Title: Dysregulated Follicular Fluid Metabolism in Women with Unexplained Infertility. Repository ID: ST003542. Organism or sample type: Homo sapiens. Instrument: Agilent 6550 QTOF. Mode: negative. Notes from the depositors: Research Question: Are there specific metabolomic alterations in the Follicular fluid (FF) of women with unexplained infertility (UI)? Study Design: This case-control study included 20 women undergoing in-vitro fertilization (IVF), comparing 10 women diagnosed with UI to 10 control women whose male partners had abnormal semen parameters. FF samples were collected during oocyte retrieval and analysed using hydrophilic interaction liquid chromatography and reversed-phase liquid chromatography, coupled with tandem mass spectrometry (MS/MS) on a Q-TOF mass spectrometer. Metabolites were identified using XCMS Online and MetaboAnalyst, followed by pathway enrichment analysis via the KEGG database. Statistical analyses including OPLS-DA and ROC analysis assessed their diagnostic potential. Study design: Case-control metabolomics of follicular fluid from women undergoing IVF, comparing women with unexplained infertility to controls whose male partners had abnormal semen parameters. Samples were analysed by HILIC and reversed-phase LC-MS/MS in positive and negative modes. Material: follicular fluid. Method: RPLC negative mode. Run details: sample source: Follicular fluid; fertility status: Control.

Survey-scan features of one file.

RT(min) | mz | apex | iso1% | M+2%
3.14 | 265.844 | 5.8e2 | - | -
3.14 | 203.827 | 5.5e2 | - | -
3.14 | 268.996 | 5.0e2 | - | -
3.14 | 198.997 | 4.9e2 | - | -
3.14 | 280.932 | 4.6e2 | - | -
3.14 | 232.977 | 4.6e2 | - | -
3.14 | 331.915 | 4.2e2 | - | -
3.14 | 180.835 | 3.4e2 | - | -
3.14 | 260.924 | 2.8e2 | - | -
3.16 | 256.816 | 1.2e3 | - | -
3.16 | 141.866 | 7.8e2 | - | -
3.16 | 276.986 | 5.9e2 | - | -
3.20 | 200.916 | 1.2e3 | - | -
3.20 | 154.955 | 9.2e2 | - | -
3.20 | 270.792 | 8.5e2 | - | -
3.20 | 264.985 | 6.5e2 | - | -
3.20 | 178.971 | 5.9e2 | - | -
3.20 | 152.993 | 5.7e2 | - | -
3.20 | 266.978 | 5.6e2 | - | -
3.20 | 357.032 | 5.0e2 | - | -
3.20 | 116.045 | 4.5e2 | - | -
3.20 | 256.767 | 3.6e2 | - | -
3.23 | 258.813 | 1.2e3 | - | -
3.23 | 174.919 | 1.1e3 | - | -
3.23 | 213.015 | 1.0e3 | - | -
3.23 | 232.921 | 9.3e2 | - | -
3.23 | 270.903 | 8.4e2 | - | -
3.23 | 215.027 | 7.9e2 | - | -
3.23 | 116.989 | 6.3e2 | - | -
3.23 | 142.945 | 6.1e2 | - | -
3.23 | 353.043 | 5.9e2 | - | -
3.23 | 210.892 | 5.7e2 | - | -
3.23 | 279.851 | 4.0e2 | - | -
3.23 | 274.987 | 3.9e2 | - | -
3.23 | 348.882 | 3.4e2 | - | -
3.25 | 143.064 | 1.7e3 | - | -
3.25 | 117.926 | 8.2e2 | - | -
3.25 | 264.775 | 8.0e2 | - | -
3.25 | 210.926 | 5.8e2 | - | -
3.25 | 218.983 | 4.5e2 | - | -
3.25 | 221.113 | 3.5e2 | - | -
3.25 | 140.952 | 3.1e2 | - | -
3.29 | 208.929 | 1.1e3 | - | -
3.29 | 159.852 | 9.7e2 | - | -
3.29 | 312.913 | 6.8e2 | - | -
3.29 | 204.820 | 6.2e2 | - | -
3.29 | 272.900 | 4.4e2 | - | -
3.29 | 331.910 | 4.0e2 | - | -
3.33 | 148.859 | 3.9e3 | - | -
3.33 | 354.991 | 8.3e2 | - | -
3.33 | 281.101 | 6.8e2 | - | -
3.33 | 209.828 | 4.9e2 | - | -
3.33 | 190.887 | 4.2e2 | - | -
3.35 | 314.874 | 7.0e2 | - | -
3.35 | 202.955 | 5.2e2 | - | -
3.35 | 412.956 | 4.3e2 | - | -
3.35 | 202.019 | 3.9e2 | - | -
3.36 | 186.050 | 4.2e3 | - | -
3.36 | 144.061 | 1.1e3 | - | -
3.36 | 222.836 | 1.0e3 | - | -
3.36 | 204.984 | 7.7e2 | - | -
3.36 | 352.050 | 6.4e2 | - | -
3.36 | 182.983 | 5.3e2 | - | -
3.36 | 284.993 | 4.8e2 | - | -
3.36 | 196.871 | 4.7e2 | - | -
3.36 | 315.827 | 4.6e2 | - | -
3.36 | 322.733 | 4.1e2 | - | -
3.36 | 306.928 | 3.9e2 | - | -
3.41 | 141.886 | 1.9e3 | - | -
3.41 | 258.915 | 1.2e3 | - | -
3.41 | 117.922 | 5.4e2 | - | -
3.41 | 268.987 | 4.8e2 | - | -
3.41 | 284.061 | 4.1e2 | - | -
3.41 | 326.979 | 3.8e2 | - | -
3.41 | 360.985 | 3.6e2 | - | -
3.41 | 423.003 | 3.1e2 | - | -
3.43 | 406.894 | 7.3e2 | - | -
3.43 | 192.882 | 6.5e2 | - | -
3.43 | 316.991 | 5.6e2 | - | -
3.43 | 300.986 | 4.3e2 | - | -
3.43 | 137.887 | 4.2e2 | - | -
3.43 | 281.000 | 3.9e2 | - | -
3.44 | 332.911 | 4.7e2 | - | -
3.44 | 172.875 | 4.0e2 | - | -
3.48 | 330.912 | 1.8e3 | - | -
3.48 | 228.955 | 5.6e2 | - | -
3.48 | 142.943 | 4.4e2 | - | -
3.48 | 315.824 | 4.2e2 | - | -
3.48 | 181.831 | 3.7e2 | - | -
3.48 | 230.833 | 3.6e2 | - | -
3.52 | 296.903 | 5.4e2 | - | -
3.52 | 266.982 | 5.1e2 | - | -
3.52 | 174.993 | 4.2e2 | - | -
3.52 | 126.899 | 3.6e2 | - | -
3.54 | 187.055 | 5.6e2 | - | -
3.55 | 353.001 | 9.1e2 | - | -
3.55 | 230.951 | 7.5e2 | - | -
3.55 | 173.838 | 7.0e2 | - | -
3.55 | 305.045 | 6.0e2 | - | -
3.55 | 202.823 | 5.8e2 | - | -
